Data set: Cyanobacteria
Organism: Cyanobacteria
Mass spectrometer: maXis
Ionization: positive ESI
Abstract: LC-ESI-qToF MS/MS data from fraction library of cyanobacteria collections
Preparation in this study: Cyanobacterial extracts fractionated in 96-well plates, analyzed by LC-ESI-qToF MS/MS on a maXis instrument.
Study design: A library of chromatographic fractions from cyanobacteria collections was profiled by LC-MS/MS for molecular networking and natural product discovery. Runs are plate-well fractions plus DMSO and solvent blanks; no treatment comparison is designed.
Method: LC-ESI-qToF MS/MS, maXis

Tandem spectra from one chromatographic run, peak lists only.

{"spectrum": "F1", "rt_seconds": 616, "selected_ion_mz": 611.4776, "mass": [111.9762, 158.9602, 200.9515, 226.9550, 255.2240, 277.1758, 283.3287, 284.0795, 337.2100, 388.8459, 427.2750, 472.9146, 476.9325, 508.4701, 521.5787, 538.0856, 540.9050, 573.8760, 577.4710, 581.4083, 582.4164, 584.0887, 605.6461, 607.0818, 608.4456, 608.7523, 609.0887, 609.4503], "rel": [869, 832, 796, 906, 721, 721, 999, 814, 925, 685, 814, 943, 740, 814, 851, 703, 777, 814, 703, 796, 703, 777, 721, 777, 740, 888, 943, 703]}

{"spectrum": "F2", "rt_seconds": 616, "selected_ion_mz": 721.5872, "mass": [127.0371, 156.0789, 158.9623, 171.0605, 184.9011, 226.9465, 238.9026, 243.9391, 246.1069, 255.1477, 274.1333, 362.9359, 430.8531, 454.3398, 458.3100, 473.3584, 498.8948, 510.6839, 539.4111, 618.3265, 625.5718, 675.2449, 685.4201, 688.9647, 703.3555, 717.1434, 718.5082, 719.4637], "rel": [316, 316, 525, 302, 431, 719, 316, 302, 359, 338, 316, 309, 309, 316, 374, 302, 403, 345, 345, 438, 309, 316, 467, 374, 503, 345, 395, 999]}

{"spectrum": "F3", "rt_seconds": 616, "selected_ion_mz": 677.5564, "mass": [156.0715, 158.9609, 171.0622, 200.8572, 200.9479, 226.9446, 230.1751, 275.2084, 279.1773, 296.3090, 303.3032, 306.8970, 332.1789, 333.1879, 338.3370, 385.0256, 404.9138, 426.2226, 437.9154, 443.3245, 510.8998, 559.5278, 613.3489, 613.4574, 619.4552, 673.3692, 674.3898, 675.4812], "rel": [389, 491, 398, 356, 483, 957, 381, 356, 389, 356, 407, 356, 373, 364, 999, 389, 466, 381, 389, 381, 474, 364, 389, 415, 449, 398, 491, 770]}

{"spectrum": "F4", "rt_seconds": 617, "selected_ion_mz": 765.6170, "mass": [132.9835, 149.9843, 158.9628, 200.9503, 226.9516, 243.0727, 258.1314, 289.9226, 353.0942, 362.9252, 422.8893, 427.2780, 428.2858, 430.9131, 486.2862, 546.2261, 587.4551, 606.4837, 628.8609, 641.5994, 696.8531, 699.4031, 706.7529, 753.0121, 753.9188, 762.3564, 763.5635, 764.0715], "rel": [322, 329, 302, 295, 811, 282, 315, 395, 275, 315, 275, 999, 610, 503, 416, 315, 315, 275, 308, 302, 302, 275, 282, 369, 355, 282, 308, 315]}

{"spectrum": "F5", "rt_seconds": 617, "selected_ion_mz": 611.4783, "mass": [109.1016, 158.9647, 200.9466, 226.9510, 274.1794, 277.1820, 278.2082, 282.3114, 302.0638, 331.2584, 336.9272, 371.1780, 404.9158, 427.2832, 442.8721, 472.8130, 472.8999, 486.3564, 540.8540, 541.7985, 574.3713, 592.3751, 592.6270, 600.4371, 608.7548, 609.3983, 609.6388, 609.9337], "rel": [774, 677, 999, 887, 757, 822, 693, 612, 661, 951, 500, 596, 709, 564, 564, 484, 500, 677, 629, 661, 612, 596, 709, 645, 854, 757, 612, 757]}

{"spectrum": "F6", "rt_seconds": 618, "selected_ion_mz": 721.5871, "mass": [158.9655, 170.0902, 226.9509, 258.8672, 268.9656, 271.1663, 272.1962, 362.9302, 379.1174, 382.0716, 385.2325, 388.3280, 437.1995, 445.8713, 447.9136, 464.3833, 495.3000, 498.6637, 558.2906, 595.2068, 615.2675, 682.1291, 685.4384, 717.5785, 718.5209, 718.8116, 719.4707, 719.8195], "rel": [61, 74, 349, 71, 74, 83, 75, 82, 67, 69, 65, 72, 63, 63, 104, 89, 61, 63, 78, 65, 63, 71, 87, 83, 76, 198, 999, 94]}

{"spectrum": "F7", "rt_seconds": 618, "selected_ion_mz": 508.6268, "mass": [158.9684, 177.1137, 184.8929, 186.8870, 199.0900, 222.0813, 226.9511, 260.2490, 270.3085, 281.9537, 284.2975, 324.9149, 338.9918, 360.3168, 366.6566, 371.6535, 373.2357, 424.1423, 439.1590, 440.1627, 443.0689, 479.7003, 487.5025, 491.4269, 492.4322, 492.5506, 506.3851, 506.5715], "rel": [388, 293, 317, 301, 317, 412, 650, 420, 396, 277, 381, 301, 277, 333, 301, 293, 365, 381, 523, 357, 293, 349, 293, 999, 357, 309, 293, 349]}

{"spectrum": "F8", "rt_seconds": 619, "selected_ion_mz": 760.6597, "mass": [135.0822, 149.0961, 158.9584, 185.0824, 218.9138, 226.9502, 227.9616, 259.1074, 263.1331, 292.2197, 307.0679, 338.3326, 363.9222, 388.7791, 392.9965, 419.2185, 427.2807, 449.0661, 522.5995, 563.0919, 607.3220, 639.4238, 729.5003, 745.5662, 754.0826, 757.0301, 757.5378, 758.5387], "rel": [434, 474, 535, 434, 424, 696, 434, 434, 424, 424, 404, 444, 394, 454, 575, 575, 999, 424, 394, 485, 404, 545, 454, 404, 404, 404, 656, 444]}

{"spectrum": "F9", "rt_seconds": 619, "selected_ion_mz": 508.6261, "mass": [107.9695, 167.0722, 167.9659, 199.1654, 227.1236, 238.9082, 240.9054, 243.9354, 270.3117, 284.8104, 295.1449, 306.8948, 307.7929, 323.8641, 341.1744, 349.3307, 354.1149, 371.1610, 374.8860, 472.7428, 489.8063, 491.3798, 491.4239, 492.4257, 493.4286, 505.3865, 506.5810, 506.7781], "rel": [409, 430, 500, 380, 450, 409, 460, 400, 479, 470, 400, 460, 380, 380, 450, 380, 409, 999, 370, 409, 479, 500, 690, 440, 440, 400, 400, 479]}

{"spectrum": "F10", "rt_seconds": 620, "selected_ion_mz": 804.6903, "mass": [146.1174, 147.0787, 162.0563, 163.0712, 165.0873, 177.1126, 226.9487, 242.9264, 259.8280, 279.1335, 283.9681, 360.3543, 363.9745, 379.9307, 388.7783, 400.1004, 420.0900, 430.9169, 466.5374, 492.3242, 498.9037, 509.3331, 523.5836, 567.9031, 598.3847, 634.8194, 756.7664, 802.5957], "rel": [349, 325, 356, 333, 333, 403, 999, 310, 380, 318, 403, 318, 364, 480, 372, 380, 395, 488, 387, 387, 759, 387, 318, 364, 356, 364, 410, 333]}

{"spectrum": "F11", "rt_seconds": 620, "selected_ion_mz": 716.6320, "mass": [133.0843, 149.1080, 193.1265, 209.1356, 220.1752, 226.9457, 243.1746, 248.0613, 291.2309, 311.2561, 320.9664, 335.2589, 356.2225, 359.2107, 360.3267, 379.9190, 382.3120, 391.9352, 404.2585, 447.2622, 516.9570, 522.6096, 634.8568, 648.4559, 695.4550, 713.5341, 714.5385, 714.8203], "rel": [261, 261, 294, 250, 244, 500, 294, 261, 672, 250, 278, 300, 250, 244, 383, 244, 300, 244, 239, 278, 272, 250, 244, 255, 283, 999, 772, 239]}

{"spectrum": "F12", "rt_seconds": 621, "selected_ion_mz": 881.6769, "mass": [133.0865, 158.9605, 200.9555, 203.0143, 226.9515, 248.2180, 288.9255, 336.9206, 357.2334, 362.9207, 430.9138, 457.1127, 480.5434, 489.7843, 495.2824, 495.5658, 496.3280, 578.8344, 592.7979, 608.8768, 677.7950, 770.8558, 809.5823, 813.8355, 822.0190, 826.0232, 878.6212, 879.5909], "rel": [272, 291, 455, 272, 999, 259, 316, 329, 284, 430, 455, 278, 310, 316, 272, 341, 316, 266, 278, 284, 291, 360, 291, 297, 284, 373, 266, 303]}

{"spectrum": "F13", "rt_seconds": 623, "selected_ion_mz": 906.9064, "mass": [142.9359, 158.9620, 226.9508, 227.9529, 228.9507, 263.1295, 354.9019, 357.1396, 362.9247, 400.8094, 402.3167, 413.1773, 430.9121, 498.9038, 500.9005, 541.9180, 566.8901, 567.3914, 607.8212, 634.8741, 702.8789, 747.3481, 756.7832, 770.8443, 872.5797, 903.5486, 903.6243, 904.5469], "rel": [113, 168, 999, 183, 93, 95, 155, 93, 314, 86, 91, 108, 199, 99, 95, 99, 88, 106, 97, 254, 146, 93, 91, 135, 104, 88, 148, 150]}

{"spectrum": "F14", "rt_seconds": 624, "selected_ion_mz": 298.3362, "mass": [89.0867, 160.9976, 182.9367, 184.9231, 185.9248, 228.0088, 252.9278, 256.3144], "rel": [563, 471, 459, 999, 436, 402, 299, 631]}

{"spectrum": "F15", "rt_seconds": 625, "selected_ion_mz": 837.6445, "mass": [148.0355, 158.9990, 192.9984, 200.2204, 216.9702, 226.8085, 226.9987, 230.0937, 294.9960, 363.0041, 364.0054, 365.0198, 371.2360, 372.2412, 374.2367, 429.4026, 431.0021, 475.2902, 505.3086, 538.9039, 567.0012, 632.8154, 635.0099, 703.0179, 759.6160, 771.0002, 774.9792, 833.7817], "rel": [180, 200, 141, 155, 141, 150, 999, 144, 278, 133, 117, 136, 227, 136, 139, 167, 286, 167, 147, 114, 161, 114, 272, 211, 150, 200, 125, 122]}

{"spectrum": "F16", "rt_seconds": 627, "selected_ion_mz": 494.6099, "mass": [158.9984, 226.9994, 255.2646, 270.3028, 285.6840, 288.9810, 294.9982, 320.2217, 333.9154, 357.2712, 363.0006, 371.2364, 378.8944, 385.3326, 425.2307, 439.9499, 445.2545, 451.3600, 451.4657, 453.8665, 455.3983, 460.4447, 462.0432, 463.5287, 468.2882, 486.8356, 488.9323, 492.3831], "rel": [235, 999, 150, 135, 114, 135, 272, 114, 104, 111, 310, 119, 160, 129, 173, 145, 129, 119, 114, 106, 158, 111, 109, 124, 116, 111, 111, 173]}

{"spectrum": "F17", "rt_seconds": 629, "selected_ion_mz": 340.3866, "mass": [109.1247, 111.9051, 123.1415, 135.1422, 139.1399, 151.1785, 156.1706, 161.0538, 163.1836, 171.1946, 177.2041, 179.2167, 184.9320, 198.2457, 240.2801, 241.2844, 254.2971, 258.3075, 268.3164, 269.9633, 301.2807, 303.3693, 304.2379, 304.3731, 321.3841, 322.3846, 338.3163, 338.4113], "rel": [82, 53, 45, 95, 67, 66, 56, 52, 82, 47, 47, 65, 48, 66, 50, 50, 87, 50, 45, 45, 49, 141, 57, 45, 201, 68, 48, 999]}

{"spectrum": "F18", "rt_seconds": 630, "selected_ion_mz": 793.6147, "mass": [164.9487, 226.9982, 230.0819, 252.9303, 291.0274, 306.9619, 320.9286, 322.0341, 362.9870, 366.9972, 377.7534, 383.1334, 431.0016, 433.0533, 449.3804, 457.9510, 471.4729, 483.2122, 491.5553, 497.4079, 499.2492, 513.2866, 538.6934, 587.5069, 594.9443, 660.3954, 667.0660, 748.0461], "rel": [388, 999, 417, 407, 485, 388, 679, 475, 388, 456, 388, 427, 524, 388, 417, 407, 456, 446, 407, 582, 398, 417, 407, 533, 407, 407, 592, 446]}

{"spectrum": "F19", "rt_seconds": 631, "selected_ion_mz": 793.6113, "mass": [158.9652, 206.1494, 226.9538, 242.9268, 252.8794, 285.2258, 306.8952, 320.8672, 362.9326, 411.1280, 441.3051, 457.3544, 493.2756, 544.3471, 562.1085, 592.8081, 649.2920, 660.7991, 688.3104, 699.5646, 757.9659, 788.0332, 789.4359, 789.5837, 790.5698, 790.6226, 791.4988, 791.5849], "rel": [675, 459, 999, 459, 549, 414, 666, 783, 792, 495, 558, 441, 621, 441, 414, 504, 468, 540, 486, 531, 423, 432, 585, 432, 504, 540, 603, 819]}

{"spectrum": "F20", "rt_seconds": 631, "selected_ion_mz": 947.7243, "mass": [158.9657, 231.0285, 266.9865, 268.9605, 323.2567, 324.2678, 334.8152, 389.0637, 390.9067, 430.9095, 450.7357, 549.2142, 566.8693, 588.5535, 597.1729, 668.1625, 682.2783, 686.7086, 745.4723, 795.2387, 812.8464, 847.0821, 865.4879, 879.9547, 884.6181, 919.7907, 943.6119, 944.6269], "rel": [874, 767, 731, 714, 767, 874, 731, 803, 874, 999, 678, 839, 731, 785, 839, 785, 785, 803, 874, 696, 856, 696, 821, 696, 678, 696, 696, 714]}

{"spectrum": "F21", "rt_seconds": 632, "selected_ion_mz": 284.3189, "mass": [74.0641, 111.1110, 113.8737, 121.1027, 126.0932, 132.9890, 135.1178, 165.1655, 169.0212, 184.8888, 185.0701, 187.0842, 191.1175, 215.2184, 220.9337, 223.2022, 233.9004, 240.9539, 241.1362, 244.8740, 248.0197, 263.8876, 266.2915, 268.2979, 282.1294, 282.1963, 282.2758, 282.7180], "rel": [620, 689, 706, 672, 810, 792, 758, 706, 810, 775, 758, 792, 706, 758, 758, 999, 654, 844, 620, 654, 741, 672, 810, 792, 706, 810, 775, 758]}

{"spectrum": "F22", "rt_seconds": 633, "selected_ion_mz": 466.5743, "mass": [172.1164, 197.9699, 214.2591, 226.9487, 240.2748, 242.2498, 265.9653, 294.9445, 306.9409, 326.3570, 359.1913, 371.1729, 379.8681, 382.2181, 402.8031, 460.1595, 460.1937, 463.7735, 464.3149, 464.3994], "rel": [462, 474, 437, 487, 449, 562, 999, 424, 449, 861, 437, 624, 562, 562, 524, 537, 462, 662, 424, 437]}

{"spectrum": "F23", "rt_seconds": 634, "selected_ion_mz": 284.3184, "mass": [97.0977, 116.8746, 116.9735, 135.0577, 135.1156, 135.1340, 156.9838, 162.0148, 170.0941, 173.1230, 173.2199, 174.8975, 200.9800, 209.1175, 216.9230, 217.1261, 218.1124, 218.9950, 220.8748, 228.2548, 242.2593, 243.8849, 245.8841, 253.9083, 277.3305, 282.2782], "rel": [691, 558, 661, 617, 617, 603, 573, 823, 544, 705, 632, 558, 646, 529, 823, 544, 676, 985, 632, 750, 926, 999, 764, 661, 705, 500]}

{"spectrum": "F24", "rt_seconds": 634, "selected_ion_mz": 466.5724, "mass": [181.9488, 191.0132, 226.9489, 239.1505, 242.2851, 250.8861, 266.8895, 268.2957, 330.9386, 351.8901, 462.7032, 463.2255, 463.7867, 464.3997], "rel": [789, 967, 999, 629, 612, 661, 564, 612, 596, 967, 596, 596, 645, 725]}

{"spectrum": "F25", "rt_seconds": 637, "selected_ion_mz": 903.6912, "mass": [158.9634, 226.9509, 280.2376, 292.9633, 362.9254, 377.1197, 378.8993, 392.9323, 430.9094, 481.5578, 491.1683, 495.1320, 522.5976, 545.2399, 619.1972, 634.4066, 634.8787, 702.8467, 758.4385, 762.8454, 767.3202, 770.8547, 790.3490, 864.5180, 883.5397, 901.5435, 901.6394, 903.7020], "rel": [382, 999, 140, 168, 203, 140, 147, 154, 315, 172, 140, 140, 151, 144, 154, 147, 298, 203, 147, 151, 161, 182, 158, 175, 144, 172, 200, 175]}

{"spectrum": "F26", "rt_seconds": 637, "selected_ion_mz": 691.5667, "mass": [128.9538, 163.1210, 200.9552, 218.1094, 226.9548, 228.9648, 230.0349, 242.9194, 244.8928, 251.0846, 255.2099, 340.2264, 354.8938, 362.9146, 377.3516, 381.3318, 399.2170, 441.2980, 524.2853, 554.3616, 556.7616, 605.9149, 621.4919, 655.5449, 656.9008, 687.5341, 688.5040, 689.5264], "rel": [468, 437, 468, 458, 999, 427, 479, 416, 416, 448, 416, 541, 479, 427, 489, 427, 593, 479, 468, 500, 448, 489, 437, 437, 468, 520, 729, 646]}

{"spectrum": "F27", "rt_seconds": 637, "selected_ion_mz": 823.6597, "mass": [107.9685, 131.0479, 147.1236, 162.0984, 200.9489, 223.9968, 226.9512, 298.9717, 329.9836, 362.9242, 365.9395, 412.9060, 430.9590, 438.1934, 439.5274, 497.5836, 516.8759, 524.5998, 566.8846, 634.8727, 685.5059, 700.8824, 716.3920, 779.4335, 798.1721, 819.5583, 821.5120, 821.5910], "rel": [500, 576, 589, 640, 602, 615, 999, 500, 563, 666, 512, 500, 563, 500, 756, 563, 512, 512, 500, 871, 563, 525, 512, 551, 551, 563, 653, 589]}

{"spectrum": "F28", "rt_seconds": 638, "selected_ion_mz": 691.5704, "mass": [106.9474, 147.9962, 157.8826, 158.9660, 185.1027, 185.1352, 216.9297, 218.9213, 226.9494, 277.1781, 303.1391, 308.8895, 339.3094, 340.3512, 385.0870, 389.2372, 415.2465, 418.8713, 437.8520, 525.9103, 556.8616, 619.4102, 655.4075, 662.4308, 667.2949, 688.4123, 689.4272, 689.4996], "rel": [375, 408, 375, 999, 400, 450, 350, 425, 683, 516, 483, 375, 375, 425, 408, 358, 366, 350, 375, 375, 708, 383, 416, 458, 450, 625, 550, 425]}

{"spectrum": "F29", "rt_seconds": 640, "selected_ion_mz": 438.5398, "mass": [100.0770, 128.1437, 158.9644, 200.9543, 214.2524, 215.2563, 221.8574, 230.1011, 237.1726, 240.2692, 252.8817, 286.3058, 300.3114, 322.8741, 335.9344, 339.7527, 348.0035, 367.7686, 368.9984, 371.1599, 372.1658, 392.2971, 406.2128, 431.4876, 432.0085, 436.0754, 436.3483, 436.6989], "rel": [230, 288, 379, 283, 390, 267, 214, 230, 240, 246, 235, 235, 272, 246, 219, 208, 230, 267, 246, 999, 262, 235, 208, 272, 203, 219, 224, 256]}

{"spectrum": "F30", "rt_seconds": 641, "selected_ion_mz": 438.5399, "mass": [131.8578, 142.9419, 150.0317, 158.9642, 226.9514, 238.9054, 240.2594, 242.2864, 284.8130, 306.8957, 317.8505, 321.8600, 346.7932, 357.1803, 369.1401, 371.1625, 373.1768, 374.9934, 375.3133, 394.7922, 406.2090, 411.1731, 424.3830, 426.4680, 435.2533, 435.3911, 436.1962, 436.3612], "rel": [251, 201, 276, 382, 236, 241, 241, 497, 231, 211, 211, 221, 206, 231, 241, 999, 261, 251, 221, 226, 256, 216, 231, 256, 261, 236, 206, 211]}

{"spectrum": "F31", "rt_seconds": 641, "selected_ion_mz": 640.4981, "mass": [158.9595, 160.9931, 175.1290, 193.1227, 226.9499, 227.9563, 243.1768, 253.8923, 257.0729, 283.2670, 285.1019, 301.9794, 352.9097, 366.9450, 371.1538, 411.1690, 465.5623, 472.8029, 473.8164, 506.3141, 532.5599, 567.3820, 569.3365, 592.3066, 606.3752, 630.4581, 633.5631, 638.9846], "rel": [437, 604, 479, 437, 999, 500, 510, 520, 458, 760, 541, 552, 646, 489, 656, 489, 562, 562, 489, 448, 479, 520, 479, 635, 531, 468, 552, 458]}

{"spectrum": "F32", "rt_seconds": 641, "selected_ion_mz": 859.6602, "mass": [198.2248, 226.9506, 228.0418, 228.9489, 284.9742, 310.9071, 315.1741, 323.0404, 326.8821, 362.9274, 385.0985, 400.1877, 430.9133, 438.5049, 439.5018, 440.5165, 441.3021, 450.8420, 460.1596, 515.8854, 521.3505, 522.5970, 524.2715, 641.4526, 669.0949, 679.3355, 691.3951, 856.5881], "rel": [374, 761, 299, 279, 292, 272, 326, 279, 360, 279, 313, 279, 347, 999, 782, 272, 462, 292, 326, 374, 306, 326, 306, 306, 319, 299, 286, 319]}

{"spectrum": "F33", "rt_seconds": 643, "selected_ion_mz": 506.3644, "mass": [55.9542, 165.0494, 184.9223, 226.9965, 227.0954, 228.0712, 277.0673, 301.2375, 301.2686, 306.9533, 320.9406, 324.3973, 353.3915, 365.0613, 371.2368, 388.9224, 393.2515, 437.2444, 439.2382, 441.3841, 442.3933, 442.9724, 454.9095, 457.5364, 488.4392, 504.4103, 504.5665], "rel": [533, 380, 361, 333, 352, 999, 485, 352, 352, 257, 342, 428, 342, 390, 342, 333, 400, 342, 742, 285, 742, 371, 342, 352, 447, 400, 371]}

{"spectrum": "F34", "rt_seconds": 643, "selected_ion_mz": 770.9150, "mass": [149.1261, 158.9975, 226.9988, 228.0035, 228.0772, 231.0139, 292.9777, 302.2816, 335.3015, 363.0034, 409.2279, 431.0040, 432.0066, 443.2364, 499.0094, 500.0021, 567.0115, 569.0336, 574.5585, 621.9945, 631.5454, 633.0717, 635.0062, 636.0595, 689.9870, 766.7084, 767.7172, 768.1540], "rel": [94, 198, 999, 132, 124, 92, 110, 104, 84, 236, 84, 575, 138, 100, 517, 124, 334, 90, 90, 88, 94, 84, 258, 86, 104, 130, 132, 104]}

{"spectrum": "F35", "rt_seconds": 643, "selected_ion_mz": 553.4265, "mass": [90.9436, 158.9973, 206.0840, 208.1839, 226.9995, 228.0727, 229.0789, 247.2701, 283.1055, 352.9689, 370.4078, 373.0207, 415.3944, 416.1370, 473.3702, 484.4453, 492.6662, 506.4280, 507.4343, 508.4413, 509.4322, 509.4596, 550.2544, 550.4178, 550.7443, 550.8290, 551.4635, 551.6324], "rel": [123, 78, 78, 104, 95, 609, 83, 106, 95, 102, 108, 83, 83, 98, 93, 121, 93, 999, 276, 121, 87, 81, 104, 83, 172, 87, 142, 81]}

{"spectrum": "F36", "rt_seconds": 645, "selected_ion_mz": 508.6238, "mass": [119.1372, 143.0013, 146.1795, 159.0274, 167.1534, 173.2080, 175.1096, 191.1117, 194.1614, 218.0942, 227.0446, 228.0909, 228.1210, 284.9381, 299.9536, 302.9842, 349.0773, 371.3232, 372.3250, 374.9796, 399.4266, 437.4300, 439.3331, 460.3337, 474.5161, 496.7606, 499.0922, 506.5244], "rel": [784, 531, 455, 999, 480, 518, 531, 544, 442, 594, 948, 556, 594, 468, 645, 556, 594, 860, 468, 442, 531, 468, 493, 506, 708, 518, 455, 847]}

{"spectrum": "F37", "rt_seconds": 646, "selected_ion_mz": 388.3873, "mass": [114.0887, 132.0176, 149.0885, 167.1069, 184.9664, 185.9683, 205.9894, 221.0194, 250.0291, 252.9797, 315.3188, 320.9967, 331.3218, 348.3336, 360.3860, 372.3860, 384.3640, 386.3412, 386.3975, 386.4629], "rel": [578, 541, 686, 602, 999, 722, 518, 518, 457, 915, 541, 578, 481, 590, 505, 457, 710, 421, 518, 518]}

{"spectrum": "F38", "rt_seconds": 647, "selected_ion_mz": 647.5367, "mass": [87.0103, 121.1507, 227.0484, 230.1333, 243.0232, 269.0692, 309.0175, 310.2993, 363.0810, 366.3159, 367.2650, 372.3209, 411.3073, 419.9131, 423.3911, 431.0880, 447.4728, 515.0809, 533.2632, 556.0828, 584.1136, 611.6702, 612.6958, 644.1887, 644.7206, 644.8079, 644.8956, 645.7444], "rel": [517, 357, 999, 357, 366, 375, 375, 392, 392, 473, 401, 339, 428, 383, 348, 963, 401, 392, 339, 535, 357, 580, 366, 401, 678, 348, 428, 749]}

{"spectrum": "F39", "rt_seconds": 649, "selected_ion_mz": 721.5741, "mass": [106.9757, 136.9214, 150.1529, 158.9947, 185.0489, 200.9932, 226.9989, 243.9884, 252.9310, 259.1788, 294.9987, 314.3601, 352.9789, 381.9938, 388.9289, 430.9942, 443.2474, 446.9758, 467.3548, 470.0190, 495.4159, 501.0440, 683.5959, 685.5840, 706.5827, 718.9654, 719.5736, 719.6446], "rel": [376, 376, 392, 647, 392, 376, 999, 344, 424, 400, 368, 368, 344, 352, 368, 703, 352, 376, 432, 416, 376, 464, 352, 464, 392, 504, 472, 711]}

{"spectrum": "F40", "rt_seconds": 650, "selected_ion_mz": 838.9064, "mass": [123.9694, 148.0773, 158.9946, 159.0197, 226.9971, 294.9984, 329.3139, 362.9965, 364.0012, 430.9987, 432.0053, 437.2671, 492.8801, 499.0030, 508.2630, 510.2210, 534.3376, 567.0057, 568.0165, 570.0327, 635.0018, 635.5428, 636.0073, 702.5599, 703.0034, 705.0043, 835.7605, 837.2423], "rel": [88, 73, 242, 83, 999, 139, 78, 254, 70, 616, 100, 83, 71, 138, 90, 76, 85, 297, 100, 85, 247, 75, 100, 86, 202, 70, 100, 70]}

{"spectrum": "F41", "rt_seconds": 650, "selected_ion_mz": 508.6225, "mass": [134.0119, 159.1527, 183.2149, 200.9872, 228.0159, 256.3188, 262.9565, 280.3083, 284.3476, 306.9551, 346.8600, 371.2282, 372.2312, 376.0151, 382.2693, 421.0656, 438.3247, 439.2473, 440.2296, 441.3836, 441.8985, 448.1117, 451.8724, 499.0093, 505.4538, 506.6776], "rel": [611, 537, 686, 701, 671, 850, 581, 522, 522, 522, 537, 954, 611, 611, 566, 552, 596, 999, 522, 507, 611, 581, 477, 537, 790, 910]}

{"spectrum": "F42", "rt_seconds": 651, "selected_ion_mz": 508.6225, "mass": [218.9660, 226.9964, 228.0038, 228.2773, 242.9687, 264.9967, 284.9150, 288.9738, 330.9591, 340.7513, 371.2402, 372.2289, 439.2397, 440.2267, 441.3930, 485.4284, 505.4845, 506.4968, 506.5797, 506.6769], "rel": [551, 563, 640, 512, 448, 461, 589, 448, 538, 525, 576, 551, 705, 474, 999, 487, 461, 563, 474, 474]}

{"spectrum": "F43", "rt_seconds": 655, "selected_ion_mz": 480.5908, "mass": [66.0162, 148.9845, 184.9296, 227.0045, 240.2843, 243.2952, 243.9925, 302.1108, 336.6899, 363.2521, 371.2509, 373.2960, 437.5007, 441.3883, 441.4557, 442.3815, 442.4933, 450.4533, 478.4504], "rel": [505, 576, 411, 517, 694, 494, 541, 423, 447, 517, 552, 458, 423, 999, 505, 353, 494, 517, 505]}

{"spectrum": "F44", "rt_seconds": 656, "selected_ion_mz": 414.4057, "mass": [107.9642, 369.8090, 370.6743, 371.1621, 376.3429, 378.2948, 411.4511], "rel": [701, 613, 613, 999, 648, 771, 823]}

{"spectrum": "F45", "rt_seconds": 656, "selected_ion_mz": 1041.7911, "mass": [226.9514, 236.0491, 294.9401, 311.9251, 353.1785, 362.9241, 405.9199, 430.9118, 438.4947, 476.1447, 498.8941, 542.8767, 566.8937, 634.8716, 700.4864, 703.8578, 715.8639, 741.0839, 770.8402, 839.0689, 906.8250, 909.3685, 942.8180, 1009.7645, 1036.4966, 1037.5129, 1038.5127, 1038.8555], "rel": [999, 175, 193, 179, 164, 547, 153, 434, 175, 164, 335, 164, 244, 226, 182, 179, 153, 182, 193, 153, 372, 160, 193, 211, 233, 314, 394, 190]}

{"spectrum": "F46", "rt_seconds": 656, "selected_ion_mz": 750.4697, "mass": [213.1128, 226.9527, 329.2425, 350.8731, 352.8047, 376.2541, 379.1197, 456.8357, 469.9213, 543.0297, 615.9573, 634.9722, 656.7571, 661.1245, 693.3528, 694.3381, 694.9622, 709.3793, 709.4628, 710.3853, 711.3845, 712.3876, 713.3916, 746.8412, 747.5063, 747.6095, 748.5167, 748.8641], "rel": [106, 277, 102, 106, 90, 102, 90, 92, 98, 94, 92, 108, 110, 92, 155, 126, 92, 995, 98, 999, 893, 281, 100, 112, 206, 128, 151, 112]}

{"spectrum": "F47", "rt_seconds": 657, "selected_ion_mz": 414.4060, "mass": [226.9473, 260.7965, 362.9153, 371.1600, 372.1548, 372.3120, 376.3661, 376.9724, 393.3816, 411.3623, 412.3154], "rel": [361, 400, 352, 999, 371, 371, 409, 333, 656, 361, 333]}

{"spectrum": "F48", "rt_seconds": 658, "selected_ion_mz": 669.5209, "mass": [121.0785, 133.0876, 142.9370, 148.9829, 158.9620, 165.0606, 226.9509, 226.9816, 227.9541, 362.9227, 384.3895, 389.2406, 430.9186, 462.8548, 498.8945, 500.9221, 531.1964, 558.8019, 601.1088, 640.9380, 651.4594, 661.9280, 664.6134, 665.4858, 666.7205, 667.1215, 667.6254, 667.7927], "rel": [170, 162, 170, 162, 177, 151, 999, 162, 225, 534, 203, 195, 420, 166, 206, 221, 313, 151, 277, 195, 166, 166, 162, 162, 206, 195, 229, 155]}

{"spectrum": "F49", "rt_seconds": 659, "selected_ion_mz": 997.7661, "mass": [158.9618, 226.9550, 362.9231, 378.9261, 421.1424, 430.9188, 438.2472, 455.1574, 456.8357, 494.5602, 495.5789, 514.8552, 522.5913, 592.8245, 635.8653, 710.8843, 726.4554, 793.8373, 797.5201, 821.3416, 864.7632, 878.9347, 919.6348, 920.5704, 947.8414, 994.6851, 995.5029, 995.6979], "rel": [980, 634, 864, 595, 403, 634, 471, 394, 413, 999, 500, 509, 413, 394, 394, 422, 413, 413, 413, 442, 442, 480, 471, 432, 547, 672, 413, 528]}

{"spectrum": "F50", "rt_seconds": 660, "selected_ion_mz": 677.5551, "mass": [200.9539, 219.1007, 226.9514, 270.9813, 282.8216, 320.8661, 329.1885, 356.9282, 359.8250, 362.9222, 364.3611, 404.9142, 423.3135, 430.9091, 442.8665, 447.9017, 456.3299, 469.9388, 472.9008, 540.8852, 577.3408, 636.4258, 639.5235, 639.8607, 640.9484, 663.4758, 673.7504, 675.4897], "rel": [414, 454, 787, 414, 464, 494, 414, 414, 515, 424, 454, 837, 464, 404, 414, 918, 434, 504, 999, 434, 515, 535, 585, 515, 474, 757, 414, 504]}

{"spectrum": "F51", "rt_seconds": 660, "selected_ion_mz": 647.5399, "mass": [127.0312, 133.9268, 155.0697, 164.9098, 179.9704, 220.1033, 226.9519, 227.9570, 232.0946, 232.9138, 263.1252, 320.8535, 362.9274, 378.8990, 407.6739, 417.0931, 442.8763, 446.8579, 456.8529, 479.1282, 514.8597, 527.6665, 532.2198, 573.3839, 581.3208, 589.4186, 611.4176, 612.4200], "rel": [388, 572, 437, 514, 378, 417, 999, 417, 475, 388, 398, 437, 407, 495, 378, 378, 427, 388, 378, 524, 456, 456, 562, 398, 388, 427, 407, 407]}
